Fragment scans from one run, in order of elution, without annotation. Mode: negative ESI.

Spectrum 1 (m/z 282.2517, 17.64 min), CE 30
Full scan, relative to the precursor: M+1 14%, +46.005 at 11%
strong (>30%): 282.252
medium (5-30%): 51.642 57.816 67.390 76.298 80.122 86.774 147.053 159.501 201.027

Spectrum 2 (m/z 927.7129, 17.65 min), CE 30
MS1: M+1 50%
strong (>30%): 168.545 291.252

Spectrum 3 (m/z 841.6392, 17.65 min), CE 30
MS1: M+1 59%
strong (>30%): 164.030 202.705

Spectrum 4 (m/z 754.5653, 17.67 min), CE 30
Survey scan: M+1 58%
strong (>30%): 100.933 158.976
medium (5-30%): 79.115 106.848 119.078 326.868 392.720 651.502

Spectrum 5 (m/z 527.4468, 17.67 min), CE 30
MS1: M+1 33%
strong (>30%): 527.448
medium (5-30%): 59.014 121.030 372.022

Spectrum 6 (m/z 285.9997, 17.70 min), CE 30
strong (>30%): 59.014
medium (5-30%): 81.075

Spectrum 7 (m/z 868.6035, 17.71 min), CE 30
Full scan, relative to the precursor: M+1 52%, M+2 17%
strong (>30%): 281.249 325.311
medium (5-30%): 282.252 786.602
weak (<5%): 140.012 211.206 262.791 264.142 281.208 295.264 430.303 522.355 685.583 787.610

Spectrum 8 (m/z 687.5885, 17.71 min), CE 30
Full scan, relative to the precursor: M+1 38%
strong (>30%): 87.722 101.150 102.200 112.827 627.601

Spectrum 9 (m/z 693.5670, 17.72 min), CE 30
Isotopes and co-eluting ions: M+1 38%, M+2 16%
strong (>30%): 119.683 127.869 149.770 226.324 243.383 245.075 633.596

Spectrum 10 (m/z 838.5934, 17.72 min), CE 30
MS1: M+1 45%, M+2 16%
strong (>30%): 281.248 309.280 756.591
medium (5-30%): 295.265 309.325 310.285 464.316 757.601
weak (<5%): 146.083 158.900 281.285 290.239 293.876 446.301 474.344 492.342 597.110 670.970

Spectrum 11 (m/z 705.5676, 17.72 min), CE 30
strong (>30%): 167.035 218.821 334.382 398.886 490.274 661.495 669.616

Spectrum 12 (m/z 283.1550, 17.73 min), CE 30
strong (>30%): 201.025 283.157

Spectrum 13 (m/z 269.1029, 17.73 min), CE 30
strong (>30%): 59.014

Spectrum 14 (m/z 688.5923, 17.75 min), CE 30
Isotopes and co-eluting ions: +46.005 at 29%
strong (>30%): 77.193 80.917 114.478 115.198 124.246 670.784

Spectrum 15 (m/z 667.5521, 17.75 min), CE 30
strong (>30%): 607.587
medium (5-30%): 223.207 249.222 338.343 339.345 364.358 365.362 575.560 577.576 606.584
weak (<5%): 224.210 250.226 321.316 322.320 340.329 380.353 381.356 559.566 576.570 608.590

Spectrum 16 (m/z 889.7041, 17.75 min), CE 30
strong (>30%): 168.043 283.264 815.664
medium (5-30%): 258.759 281.249 606.580 649.623 816.666 829.684

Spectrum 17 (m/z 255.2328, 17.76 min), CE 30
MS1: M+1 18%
strong (>30%): 255.233
weak (<5%): 173.046

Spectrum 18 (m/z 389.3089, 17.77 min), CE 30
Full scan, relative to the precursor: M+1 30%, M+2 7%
strong (>30%): 59.014
weak (<5%): 51.668 61.342 69.627 70.532 87.009 123.779

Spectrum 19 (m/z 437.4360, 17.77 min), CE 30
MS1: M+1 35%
strong (>30%): 437.436
weak (<5%): 63.893

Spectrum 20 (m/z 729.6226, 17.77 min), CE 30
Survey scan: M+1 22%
strong (>30%): 121.029
medium (5-30%): 122.033 281.249
weak (<5%): 283.265 669.625

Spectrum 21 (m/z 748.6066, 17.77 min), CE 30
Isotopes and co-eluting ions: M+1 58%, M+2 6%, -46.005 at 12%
strong (>30%): 141.017
medium (5-30%): 146.448
weak (<5%): 257.421 364.495

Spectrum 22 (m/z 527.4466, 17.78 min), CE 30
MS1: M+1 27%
strong (>30%): 527.448
medium (5-30%): 59.014 175.203 188.195

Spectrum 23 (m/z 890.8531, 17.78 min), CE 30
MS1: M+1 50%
strong (>30%): 283.264
medium (5-30%): 168.043 284.269 606.580 816.672 817.684
weak (<5%): 136.894 204.240 209.155 253.146 283.224 364.361 688.792

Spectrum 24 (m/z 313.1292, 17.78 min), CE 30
strong (>30%): 91.022
medium (5-30%): 59.014 74.991
weak (<5%): 87.009 297.048

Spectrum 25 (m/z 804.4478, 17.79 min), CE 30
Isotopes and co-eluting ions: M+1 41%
strong (>30%): 148.874 169.866 299.372 299.460

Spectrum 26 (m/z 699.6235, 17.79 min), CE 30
strong (>30%): 639.607
medium (5-30%): 253.217 396.384 397.389 409.386 637.593 638.604 640.611
weak (<5%): 241.216 254.222 352.357 353.341 354.347 379.375 395.374 408.385 591.586 603.590 607.579 621.591

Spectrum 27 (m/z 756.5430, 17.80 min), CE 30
strong (>30%): 281.249 309.280
medium (5-30%): 119.036 148.952 295.264 464.316 492.346
weak (<5%): 121.030 140.011 281.209 282.253 295.302 310.283 357.003 446.307 474.336 478.331 653.869

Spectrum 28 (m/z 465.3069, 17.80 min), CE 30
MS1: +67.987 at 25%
strong (>30%): 59.014
medium (5-30%): 50.964 64.602 82.706 104.517 341.313

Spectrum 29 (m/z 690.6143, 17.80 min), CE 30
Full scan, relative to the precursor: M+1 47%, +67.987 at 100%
strong (>30%): 83.025
medium (5-30%): 125.960 247.523 617.386

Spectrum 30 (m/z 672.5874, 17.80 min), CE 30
strong (>30%): 636.594
medium (5-30%): 165.211 237.902 249.230 263.069 266.164 285.995 304.096 329.109 546.270 600.996 637.596

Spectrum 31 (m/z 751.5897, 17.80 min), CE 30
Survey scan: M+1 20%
strong (>30%): 112.985
medium (5-30%): 145.051
weak (<5%): 116.012 143.036

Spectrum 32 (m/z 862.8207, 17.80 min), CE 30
strong (>30%): 255.232 788.673
medium (5-30%): 168.043 255.199 256.239 606.590 787.667 789.675
weak (<5%): 141.017 169.047 255.126 388.245

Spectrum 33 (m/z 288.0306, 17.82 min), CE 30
strong (>30%): 59.014
medium (5-30%): 203.973 227.973
weak (<5%): 185.963 228.981

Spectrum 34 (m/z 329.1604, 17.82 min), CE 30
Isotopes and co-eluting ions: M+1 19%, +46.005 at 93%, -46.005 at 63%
strong (>30%): 59.014 329.163
medium (5-30%): 87.009 116.870 143.073

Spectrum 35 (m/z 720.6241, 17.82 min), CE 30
strong (>30%): 112.986
medium (5-30%): 83.025 281.250
weak (<5%): 105.257 133.743 167.726

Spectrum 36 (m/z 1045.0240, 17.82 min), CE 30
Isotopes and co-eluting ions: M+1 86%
strong (>30%): 437.437
medium (5-30%): 179.006 654.358 686.750

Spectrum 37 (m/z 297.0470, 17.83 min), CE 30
strong (>30%): 59.014 215.093 269.043 297.048

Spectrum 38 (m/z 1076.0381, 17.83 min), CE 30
strong (>30%): 125.373 218.430 270.571 278.360 421.520 636.597 637.601 887.322
medium (5-30%): 127.475 156.532

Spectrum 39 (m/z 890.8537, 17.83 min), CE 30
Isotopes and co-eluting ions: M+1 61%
strong (>30%): 141.017 636.595 818.680
medium (5-30%): 108.100 168.043 189.069 255.197 283.266 284.268 637.596 752.694

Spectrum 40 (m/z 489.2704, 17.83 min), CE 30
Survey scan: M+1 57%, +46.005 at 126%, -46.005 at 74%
strong (>30%): 56.453 59.014 87.009 111.081 254.557

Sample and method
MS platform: Thermo Orbitrap ID-X Tribrid
Sample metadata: method: negative mode lipidomics, C18; run type: pooled QC; chromatography: Reversed phase; Thermo Accucore Vanquish C18+ UHPLC (100 x 2.1mm, 1.5um); material: Worms
Data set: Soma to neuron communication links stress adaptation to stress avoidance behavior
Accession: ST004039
